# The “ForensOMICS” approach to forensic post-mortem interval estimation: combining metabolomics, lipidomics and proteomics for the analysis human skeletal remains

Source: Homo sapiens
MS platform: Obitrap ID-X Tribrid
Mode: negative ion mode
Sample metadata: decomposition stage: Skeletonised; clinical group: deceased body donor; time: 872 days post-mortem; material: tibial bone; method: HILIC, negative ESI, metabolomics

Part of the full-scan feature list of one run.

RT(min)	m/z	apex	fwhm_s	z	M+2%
7.48	613.517	4.8e4	6	-	-
7.48	624.482	4.2e4	12	-	-
7.49	979.555	1.4e5	6	1	16
7.49	1041.525	5.7e4	6	-	-
7.50	715.570	1.3e5	6	-	-
7.50	905.551	1.1e5	6	1	-
7.50	833.553	8.7e4	7	1	-
7.50	804.573	5.6e4	5	1	-
7.51	688.389	1.1e5	77	-	-
7.51	901.540	5.3e4	6	-	-
7.54	473.398	2.5e5	5	1	-
7.54	1035.891	5.4e4	5	1	-
7.55	509.375	2.1e5	5	1	32
7.55	666.602	4.8e4	5	1	-
7.55	536.392	4.5e4	6	1	-
7.55	873.608	4.3e4	16	-	-
7.56	830.589	9.1e4	5	1	-
7.58	827.625	1.9e5	7	1	18
7.58	869.596	7.8e4	6	1	-
7.58	751.407	3.8e4	12	-	-
7.59	412.121	5.8e4	12	-	-
7.59	484.328	4.9e4	29	-	-
7.59	441.279	4.3e4	13	-	-
7.60	690.505	7.8e4	6	1	-
7.60	937.583	4.1e4	5	1	-
7.61	384.872	3.9e4	18	-	-
7.62	1116.257	6.6e4	4	1	70
7.62	1089.238	5.1e4	5	1	-
7.62	560.479	3.9e4	6	-	-
7.63	559.344	2.8e5	30	1	-
7.63	1099.267	2.6e5	4	1	98
7.63	483.326	1.2e5	32	-	-
7.63	570.508	8.1e4	6	1	-
7.63	517.298	7.9e4	10	-	-
7.63	1091.237	6.5e4	5	1	45
7.63	724.605	5.3e4	5	-	-
7.63	762.454	4.3e4	28	-	-
7.64	625.513	6.1e4	6	1	-
7.65	608.524	1.5e5	7	1	-
7.65	442.892	7.8e4	16	-	-
7.65	784.508	6.4e4	7	1	-
7.66	587.502	2.2e5	10	1	10
7.66	853.640	1.6e5	6	1	15
7.66	598.495	8.9e4	6	-	-
7.66	439.282	8.8e4	29	-	-
7.66	504.863	6.0e4	14	-	-
7.66	436.875	5.6e4	20	-	-
7.66	831.559	4.2e4	8	-	-
7.67	510.879	6.0e4	20	-	-
7.67	709.361	4.4e4	10	1	-
7.67	874.610	3.8e4	18	-	-
7.68	368.888	5.9e4	22	-	-
7.68	572.850	5.2e4	18	-	-
7.68	543.440	4.1e4	10	1	-
7.68	640.837	4.1e4	13	-	-
7.68	498.914	4.0e4	19	-	-
7.69	514.891	1.9e5	20	-	-
7.69	936.659	1.0e5	5	1	-
7.69	374.905	6.0e4	45	-	-
7.69	578.866	5.2e4	12	-	-
7.69	631.345	4.5e4	25	-	-
7.70	720.408	8.5e4	31	1	55
7.70	725.604	8.2e4	6	1	-
7.70	590.489	7.3e4	5	1	-
7.70	698.582	1.1e5	5	1	34
7.70	580.493	9.9e4	5	-	-
7.70	783.575	4.4e4	15	1	-
7.70	798.423	4.0e4	14	-	-
7.71	708.612	1.7e5	5	1	16
7.71	566.513	8.7e4	5	1	-
7.71	362.939	7.0e4	21	-	-
7.71	621.470	5.9e4	5	-	-
7.71	742.536	5.9e4	6	1	-
7.72	586.504	1.4e5	2	-	-
7.72	588.895	8.6e4	19	-	-
7.72	1098.995	5.9e4	5	-	-
7.72	712.836	4.7e4	8	-	-
7.72	576.372	4.4e4	7	-	-
7.72	673.391	4.2e4	30	-	-
7.73	446.904	2.3e5	20	-	-
7.73	582.878	1.2e5	19	-	-
7.73	508.874	9.3e4	21	-	-
7.73	690.532	8.8e4	7	-	-
7.73	372.900	7.6e4	22	-	-
7.73	520.848	4.0e4	13	-	-
7.73	620.463	3.9e4	7	-	-
7.74	616.428	2.4e5	8	1	84
7.74	583.467	9.9e4	5	-	-
7.74	700.492	8.7e4	6	-	-
7.74	576.861	7.9e4	19	-	-
7.74	734.521	7.8e4	7	-	-
7.74	644.849	7.4e4	16	-	-
7.74	656.883	7.0e4	12	-	-
7.74	724.439	5.5e4	6	-	-
7.74	620.535	5.1e4	7	-	-
7.74	609.504	4.8e4	3	-	-
7.74	1081.999	4.7e4	3	-	-
7.74	424.909	4.0e4	20	-	-
7.75	648.486	2.2e5	7	1	-
7.75	520.908	1.4e5	19	-	-
7.76	634.472	2.0e5	5	1	-
7.76	595.485	1.7e5	7	1	-
7.76	712.466	1.6e5	5	1	-
7.76	694.491	1.2e5	8	1	-
7.76	640.466	9.5e4	6	1	50
7.76	718.853	6.5e4	18	-	-
7.76	708.453	5.8e4	7	1	64
7.76	583.338	5.8e4	4	3	-
7.76	628.548	5.3e4	5	-	-
7.76	390.889	4.7e4	7	-	-
7.76	624.521	4.6e4	7	-	-
7.76	724.869	4.3e4	4	-	-
7.77	748.573	1.9e5	7	1	-
7.77	718.483	1.8e5	5	1	-
7.77	626.534	1.7e5	6	1	-
7.77	578.550	1.7e5	6	-	-
7.77	830.685	1.2e5	6	1	-
7.77	644.379	5.4e4	9	-	-
7.77	492.897	4.5e4	13	-	-
7.78	582.552	2.2e5	4	1	-
7.78	772.593	1.5e5	7	1	-
7.78	650.866	9.2e4	19	-	-
7.78	579.544	6.6e4	6	-	-
7.78	653.504	5.8e4	6	-	-
7.78	840.566	4.0e4	13	-	-
7.79	845.596	1.8e5	6	1	-
7.79	578.868	4.3e4	5	-	-
7.80	570.509	1.7e5	5	1	-
7.81	913.586	6.1e4	6	-	-
7.81	981.570	4.8e4	5	-	-
7.81	560.479	4.6e4	6	-	-
7.81	1146.033	3.9e4	3	1	-
7.81	649.586	3.8e4	3	-	-
7.82	430.926	5.0e4	19	-	-
7.83	1136.005	9.7e4	4	1	67
7.84	635.570	1.7e5	5	1	-
7.84	562.516	8.1e4	4	-	-
7.84	784.619	5.6e4	5	-	-
7.84	874.672	4.1e4	7	-	-
7.85	647.535	1.8e5	4	1	-
7.85	702.533	9.3e4	5	1	-
7.85	642.444	6.9e4	6	1	95
7.86	836.454	7.0e4	3	-	-
7.86	691.446	6.4e4	9	-	-
7.86	674.500	6.1e4	6	-	-
7.86	772.374	5.4e4	11	1	-
7.86	848.702	5.2e4	7	-	-
7.86	1074.997	4.8e4	3	-	-
7.87	761.447	2.9e5	9	-	-
7.87	829.434	1.8e5	10	-	-
7.87	673.461	1.1e5	8	1	-
7.87	985.849	6.1e4	6	-	-
7.87	720.507	4.2e4	3	-	-
7.87	757.433	4.0e4	10	-	-
7.87	963.762	3.9e4	7	-	-
7.88	748.553	2.4e5	6	-	-
7.88	869.760	2.1e5	6	-	-
7.88	559.739	1.2e5	5	-	-
7.88	667.446	1.2e5	7	-	-
7.88	567.303	1.2e5	5	-	-
7.88	1076.985	8.7e4	4	-	-
7.88	659.490	8.7e4	6	1	-
7.88	873.667	8.2e4	6	-	-
7.88	768.468	7.6e4	9	-	-
7.88	649.371	7.3e4	67	-	-
7.88	1159.875	6.8e4	4	-	-
7.88	751.442	6.4e4	5	-	-
7.88	970.818	6.0e4	6	-	-
7.88	779.419	5.9e4	7	-	-
7.88	942.802	5.6e4	5	-	-
7.88	664.431	5.5e4	6	-	-
7.88	701.537	5.2e4	6	-	-
7.88	776.646	4.8e4	8	-	-
7.88	487.377	4.3e4	7	-	-
7.88	534.282	4.2e4	7	-	-
7.88	899.781	3.9e4	5	-	-
7.89	451.309	1.2e5	204	-	-
7.89	661.478	1.1e5	6	1	-
7.89	573.462	8.8e4	5	-	-
7.89	650.366	7.7e4	12	-	-
7.89	1185.954	6.2e4	5	1	-
7.90	605.474	2.0e5	6	1	-
7.90	1191.965	7.2e4	6	1	-
7.90	847.652	5.3e4	8	1	-
7.90	716.466	4.6e4	9	1	-
7.90	559.305	4.2e4	7	-	-
7.91	621.460	2.8e5	6	1	-
7.91	626.497	2.6e5	3	1	-
7.91	1123.978	2.2e5	5	1	40
7.91	677.482	2.1e5	7	1	28
7.91	762.451	1.7e5	9	-	-
7.91	607.456	1.7e5	5	-	-
7.91	675.388	1.2e5	12	1	21
7.91	1075.985	1.2e5	5	-	-
7.91	836.617	1.2e5	6	1	-
7.91	745.469	1.1e5	7	1	27
7.91	937.822	1.1e5	5	1	-
7.91	711.433	8.5e4	7	1	39
7.91	735.433	6.1e4	9	1	-
7.91	647.464	4.5e4	6	-	-
7.92	983.845	2.1e5	5	1	-
7.92	675.602	1.5e5	5	1	-
7.92	749.554	1.2e5	7	1	-
7.92	870.763	1.1e5	6	1	-
7.92	820.592	1.0e5	6	1	-
7.92	663.429	9.3e4	6	-	-
7.92	830.437	8.5e4	10	-	-
7.92	1176.901	8.1e4	6	1	-
7.92	690.452	7.4e4	8	-	-
7.92	1180.090	7.0e4	2	1	-
7.92	775.642	6.3e4	7	-	-
7.92	683.455	6.2e4	7	1	-
7.92	597.426	4.5e4	4	-	-
7.92	540.497	4.4e4	5	-	-
7.92	692.591	4.3e4	4	-	-
7.93	789.610	2.7e5	5	1	22
7.93	941.798	9.0e4	5	-	-
7.93	634.539	6.3e4	11	1	-
7.93	668.450	5.8e4	7	1	-
7.93	921.708	4.2e4	9	-	-
7.94	545.456	2.2e5	5	1	-
7.94	678.576	1.8e5	5	1	17
7.94	767.464	1.8e5	8	-	-
7.94	835.450	1.0e5	10	-	-
7.94	775.564	8.8e4	4	1	-
7.94	631.345	5.6e4	11	-	-
7.94	561.302	4.0e4	10	-	-
7.95	356.279	1.6e5	5	1	-
7.95	689.448	1.6e5	9	-	-
7.95	651.558	1.4e5	5	1	40
7.95	416.282	8.0e4	8	1	-
7.95	613.421	4.8e4	4	-	-
7.95	658.365	3.9e4	12	-	-
7.96	623.452	2.6e5	6	1	-
7.96	604.456	2.3e5	5	1	-
7.96	897.420	8.2e4	12	1	-
7.96	640.436	4.1e4	5	-	-
7.97	903.438	5.8e4	5	-	-
7.97	965.407	4.7e4	17	-	-
7.99	841.640	1.2e5	5	1	-
7.99	531.440	5.0e4	6	1	-
7.99	759.575	3.9e4	15	1	-
8.03	815.625	6.6e4	6	1	-
8.03	684.338	5.2e4	33	-	-
8.03	755.350	3.9e4	10	-	-
8.03	586.495	1.6e5	6	1	-
8.05	614.517	4.2e4	6	-	-
8.05	607.456	2.3e5	5	-	-
8.05	597.427	8.1e4	5	1	45
8.05	471.382	5.7e4	5	-	-
8.05	538.517	5.4e4	6	-	-
8.05	597.501	4.2e4	6	-	-
8.05	625.451	4.1e4	11	-	-
8.06	623.534	1.9e5	5	1	12
8.06	1103.027	1.3e5	4	1	-
8.06	678.532	8.8e4	5	1	-
8.06	1114.020	8.4e4	3	1	56
8.06	750.590	5.0e4	4	-	-
8.06	539.519	4.0e4	3	-	-
8.07	618.444	7.7e4	5	1	92
8.07	650.501	4.3e4	6	1	-
8.07	696.506	4.2e4	3	-	-
8.08	581.524	9.3e4	5	1	-
8.08	571.495	5.1e4	5	-	-
8.09	827.674	2.9e5	21	1	-
8.10	582.878	1.4e5	21	-	-
8.10	552.498	7.2e4	5	-	-
8.11	591.461	2.6e5	5	1	9
8.11	608.452	2.4e5	5	1	10
8.11	705.438	1.1e5	5	1	-
8.12	628.550	5.2e4	6	-	-
8.13	588.895	9.6e4	21	-	-
8.13	718.853	5.3e4	19	-	-
8.13	775.643	5.1e4	10	-	-
8.13	570.337	4.8e4	38	2	-
8.13	844.413	4.4e4	19	-	-
8.13	697.408	4.3e4	40	-	-
8.14	721.410	5.9e4	55	-	-
8.14	605.334	4.3e4	18	-	-
8.15	452.921	1.8e5	60	-	-
8.15	394.261	1.8e5	46	-	-
8.15	466.301	6.3e4	26	-	-
8.16	1165.256	6.3e4	5	1	55
8.17	1174.286	2.5e5	5	1	65
8.17	1173.286	1.9e5	4	-	-
8.17	1190.275	4.6e4	5	1	-
8.17	560.884	4.6e4	14	-	-
8.17	1163.257	4.0e4	5	1	-
8.17	748.429	4.0e4	31	-	-
8.17	697.574	4.0e4	11	-	-
8.18	635.532	8.6e4	6	1	-
8.18	802.662	8.3e4	25	1	-
8.18	856.706	4.4e4	14	-	-
8.19	943.717	6.7e4	7	1	-
8.19	849.715	4.4e4	11	1	-
8.19	630.444	4.3e4	5	1	100
8.20	664.511	2.1e5	5	1	-
8.20	551.502	9.0e4	6	-	-
8.20	640.837	5.0e4	15	-	-
8.20	690.533	3.9e4	6	-	-
8.21	730.537	1.6e5	5	1	17
8.21	801.658	1.4e5	26	-	-
8.21	626.534	6.4e4	4	-	-
8.21	578.866	5.5e4	22	-	-
8.21	705.601	5.1e4	7	-	-
8.21	519.476	4.4e4	6	-	-
8.22	589.518	1.6e5	10	-	-
8.23	1030.661	7.9e4	5	1	-
8.23	722.406	5.8e4	60	-	-
8.23	863.694	4.2e4	6	1	-
8.24	698.501	2.1e5	5	1	19
8.24	652.511	1.8e5	6	1	-
8.24	623.536	9.5e4	6	1	-
8.24	590.521	7.9e4	8	-	-
8.24	538.518	4.0e4	3	-	-
8.25	563.339	1.9e5	5	1	15
8.25	855.701	8.8e4	18	-	-
8.26	1014.706	2.9e5	6	1	29
8.26	609.344	1.3e5	5	1	17
8.26	1082.693	8.2e4	5	1	-
8.26	600.320	5.0e4	6	-	-
8.26	545.313	4.1e4	42	-	-
8.26	1004.676	3.9e4	5	1	-
8.27	599.317	7.8e4	4	-	-
8.27	859.734	7.4e4	10	1	-
8.27	430.926	4.9e4	21	-	-
8.28	622.539	1.2e5	6	-	-
8.28	612.510	6.1e4	6	-	-
8.28	757.558	4.9e4	6	1	-
8.28	959.597	4.4e4	4	-	-
8.28	1006.696	4.0e4	5	1	-
8.29	895.658	4.9e4	12	-	-
8.29	639.530	4.2e4	6	-	-
8.29	1056.676	4.0e4	6	-	-
8.31	988.690	1.7e5	6	1	21
8.32	627.530	1.3e5	15	1	-
8.32	535.384	4.8e4	18	-	-
8.32	724.516	4.2e4	6	-	-
8.32	1143.562	4.0e4	3	1	-
8.32	599.327	4.0e4	27	-	-
8.33	600.510	2.4e5	6	-	-
8.33	939.599	2.2e5	5	1	14
8.33	1007.587	1.0e5	6	1	-
8.33	743.601	8.3e4	5	1	-
8.33	889.710	8.1e4	6	1	-
8.33	933.582	7.9e4	6	1	-
8.33	861.583	7.1e4	6	1	40
8.33	1075.574	4.6e4	6	1	-
8.34	793.597	1.1e5	6	1	-
8.34	1069.556	4.2e4	6	-	-
8.35	913.610	8.2e4	7	-	-
8.35	1001.570	5.8e4	5	1	-
8.35	929.571	4.1e4	5	-	-
8.36	795.633	6.9e4	5	1	-
8.36	608.524	4.0e4	5	-	-
8.36	1127.605	3.9e4	6	1	-
8.37	991.630	2.3e5	6	1	20
8.37	845.629	1.5e5	6	1	-
8.37	577.518	1.2e5	5	1	-
8.37	1059.617	1.0e5	5	1	-
8.37	985.612	7.8e4	5	1	-
8.37	1053.599	6.9e4	5	1	-
8.37	519.388	6.4e4	88	-	-
8.37	1121.586	5.1e4	5	1	-
8.37	981.600	4.6e4	7	1	58
8.39	694.633	7.8e4	5	-	-
8.39	551.502	4.4e4	6	-	-
8.40	847.650	1.2e5	5	1	-
8.40	914.614	5.2e4	8	-	-
8.41	965.615	1.7e5	5	1	22
8.41	530.368	1.6e5	75	-	-
8.41	959.597	7.7e4	5	1	-
8.41	769.615	6.2e4	3	1	-
8.41	1101.589	4.1e4	5	-	-
8.41	1095.573	4.0e4	6	1	-
8.42	819.612	8.1e4	5	1	43
8.42	887.599	5.4e4	5	-	-
8.43	1033.602	6.9e4	6	1	-
8.43	687.429	4.5e4	24	-	-
8.43	1027.584	4.1e4	5	-	-
8.45	759.574	8.4e4	7	-	-
8.45	693.576	5.3e4	4	-	-
8.46	658.485	4.5e4	6	1	-
8.47	588.510	1.4e5	6	-	-
8.47	615.530	8.4e4	6	1	-
8.47	964.691	5.0e4	4	1	-
8.48	598.539	2.9e5	5	1	11
8.48	590.509	5.2e4	4	-	-
8.49	789.473	5.4e4	9	-	-
8.50	544.311	9.2e4	79	-	-
8.50	504.863	7.2e4	35	-	-
8.50	798.423	7.0e4	27	-	-
8.50	747.427	6.3e4	49	-	-
8.50	568.529	5.0e4	4	-	-
8.50	709.361	4.3e4	17	-	-
8.51	509.350	1.2e5	69	-	-
8.51	560.347	1.1e5	36	-	-
8.51	720.408	9.9e4	61	-	-
8.51	685.422	9.7e4	87	-	-
8.51	517.298	7.3e4	33	-	-
